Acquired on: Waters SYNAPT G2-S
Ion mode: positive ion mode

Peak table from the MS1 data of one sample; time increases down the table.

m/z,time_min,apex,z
363.008,4.78,8.5e2,-
295.000,4.78,7.3e2,-
463.978,4.79,1.8e3,-
414.958,4.79,1.7e3,-
211.069,4.79,1.2e3,-
190.025,4.79,1.1e3,-
496.961,4.79,1.0e3,-
136.940,4.79,8.8e2,-
725.962,4.79,7.8e2,-
411.161,4.79,7.5e2,-
249.025,4.79,7.4e2,-
300.946,4.79,6.9e2,-
187.958,4.79,5.9e2,-
263.074,4.79,5.4e2,-
203.052,4.79,4.8e2,-
321.115,4.81,2.1e3,-
759.979,4.81,1.9e3,-
660.967,4.81,1.9e3,-
513.971,4.81,1.8e3,-
347.035,4.81,1.2e3,-
267.963,4.81,1.1e3,-
321.046,4.81,1.0e3,-
431.968,4.81,1.0e3,-
742.972,4.81,8.8e2,-
354.029,4.81,7.3e2,-
380.047,4.81,7.0e2,-
276.093,4.81,5.4e2,-
204.967,4.81,4.7e2,-
251.136,4.81,4.7e2,-
120.966,4.83,2.4e3,-
841.983,4.83,2.2e3,-
677.977,4.83,1.9e3,-
649.058,4.83,1.6e3,-
403.049,4.83,1.6e3,1
226.045,4.83,1.2e3,-
366.975,4.83,1.2e3,-
170.989,4.83,9.8e2,-
731.060,4.83,8.8e2,-
262.981,4.83,8.5e2,-
813.061,4.83,8.2e2,-
256.053,4.83,6.8e2,-
221.051,4.83,6.2e2,-
485.050,4.83,4.9e2,-
748.070,4.84,2.1e3,-
830.073,4.84,1.9e3,-
567.055,4.84,7.9e2,-
218.087,4.84,4.6e2,-
603.962,4.84,4.4e2,-
384.065,4.87,2.0e3,-
570.050,4.87,8.3e2,-
627.985,4.87,8.1e2,-
791.989,4.87,6.5e2,-
709.986,4.89,1.6e3,-
171.982,4.89,1.5e3,-
160.034,4.89,8.6e2,-
826.511,4.89,8.0e2,-
324.040,4.89,7.7e2,-
817.503,4.89,7.1e2,-
842.491,4.89,5.0e2,-
652.056,4.89,4.7e2,-
246.094,4.89,4.4e2,-
450.170,4.91,1.7e3,-
835.016,4.91,1.7e3,1
793.514,4.91,1.7e3,2
428.188,4.91,1.5e3,-
752.509,4.91,1.3e3,2
554.156,4.91,6.9e2,-
718.164,4.92,1.0e3,-
720.009,4.92,7.7e2,2
725.069,4.92,6.9e2,-
532.174,4.92,6.7e2,-
800.165,4.92,6.4e2,-
842.503,4.92,6.1e2,-
472.155,4.92,5.6e2,-
800.978,4.92,5.1e2,-
720.015,4.94,1.3e3,-
761.515,4.94,1.2e3,-
185.030,4.96,9.9e2,-
627.021,4.96,7.8e2,-
605.043,4.96,7.7e2,-
772.994,4.96,5.7e2,-
575.028,4.96,4.9e2,-
538.967,4.98,1.6e3,-
195.025,4.98,1.5e3,-
359.030,4.98,1.1e3,-
545.017,4.98,1.0e3,-
463.015,4.98,1.0e3,-
605.036,4.98,7.9e2,-
769.046,4.98,7.9e2,-
636.974,4.98,6.5e2,-
718.976,4.98,6.3e2,-
830.993,4.98,4.8e2,-
784.977,4.99,2.2e3,1
702.974,4.99,2.0e3,1
128.954,4.99,1.9e3,-
292.959,4.99,1.5e3,-
848.049,4.99,1.4e3,1
502.025,4.99,1.3e3,-
338.019,4.99,1.3e3,-
666.033,4.99,1.3e3,-
584.027,4.99,1.2e3,-
830.038,4.99,1.1e3,-
748.035,4.99,1.1e3,-
397.056,4.99,1.1e3,-
731.994,4.99,7.6e2,2
837.008,4.99,7.1e2,1
315.053,4.99,6.5e2,-
813.994,4.99,5.9e2,2
299.070,4.99,5.2e2,-
807.071,4.99,5.1e2,-
349.037,4.99,4.7e2,-
606.012,4.99,4.5e2,-
356.030,5.01,1.9e3,-
684.043,5.01,1.9e3,-
274.027,5.01,1.8e3,-
591.002,5.01,1.6e3,-
520.035,5.01,1.6e3,-
174.014,5.01,1.5e3,-
766.045,5.01,1.4e3,-
643.065,5.01,1.4e3,1
180.991,5.01,1.3e3,-
344.996,5.01,1.2e3,-
509.002,5.01,1.2e3,-
162.014,5.01,1.1e3,-
277.999,5.01,1.1e3,-
837.021,5.01,9.1e2,-
673.006,5.01,9.0e2,-
629.046,5.01,7.4e2,-
456.964,5.01,7.3e2,-
755.006,5.01,7.2e2,-
248.150,5.01,6.8e2,-
524.008,5.01,6.8e2,-
426.994,5.01,6.3e2,-
449.980,5.01,6.1e2,-
547.046,5.01,4.6e2,-
793.052,5.01,4.4e2,-
219.035,5.03,2.3e3,-
331.039,5.03,1.5e3,-
561.062,5.03,1.2e3,-
233.064,5.03,1.1e3,-
158.019,5.03,9.8e2,-
262.993,5.03,8.7e2,-
383.040,5.03,7.5e2,-
590.994,5.03,7.4e2,-
629.051,5.03,7.4e2,-
374.961,5.03,6.6e2,-
116.993,5.03,6.6e2,-
813.017,5.03,4.9e2,-
690.992,5.03,4.9e2,-
595.043,5.03,4.7e2,-
675.047,5.03,4.4e2,-
620.970,5.04,1.7e3,1
485.009,5.04,1.3e3,-
321.004,5.04,1.1e3,-
239.001,5.04,1.1e3,-
695.989,5.04,6.8e2,-
649.015,5.04,6.6e2,-
329.046,5.04,6.1e2,-
456.969,5.04,6.0e2,-
201.025,5.04,5.2e2,-
779.034,5.04,5.1e2,-
317.120,5.04,5.0e2,-
403.006,5.04,4.8e2,-
339.102,5.04,4.6e2,-
807.019,5.04,4.5e2,-
218.051,5.06,9.3e2,-
546.954,5.06,6.5e2,-
217.019,5.06,6.1e2,-
464.952,5.06,5.7e2,-
354.054,5.06,4.8e2,-
613.983,5.06,4.3e2,-
242.051,5.08,2.4e3,1
411.162,5.08,2.4e3,1
344.985,5.08,1.2e3,-
433.144,5.08,1.0e3,1
206.039,5.08,7.9e2,-
325.139,5.08,6.7e2,-
433.119,5.08,6.6e2,-
315.004,5.08,6.2e2,-
406.055,5.08,6.0e2,-
221.051,5.08,5.7e2,-
379.120,5.08,5.7e2,-
141.066,5.08,5.4e2,-
205.055,5.08,5.1e2,-
800.949,5.08,4.8e2,-
628.955,5.08,4.7e2,-
710.961,5.08,4.4e2,-
324.055,5.08,4.3e2,-
166.086,5.10,1.1e3,-
386.081,5.10,8.6e2,-
337.090,5.10,8.5e2,-
190.045,5.10,8.1e2,-
248.098,5.10,8.0e2,-
364.100,5.10,7.9e2,-
220.070,5.10,7.9e2,-
307.099,5.10,6.1e2,-
300.946,5.10,5.1e2,-
276.091,5.10,4.8e2,-
239.051,5.10,4.7e2,-
217.068,5.10,4.7e2,-
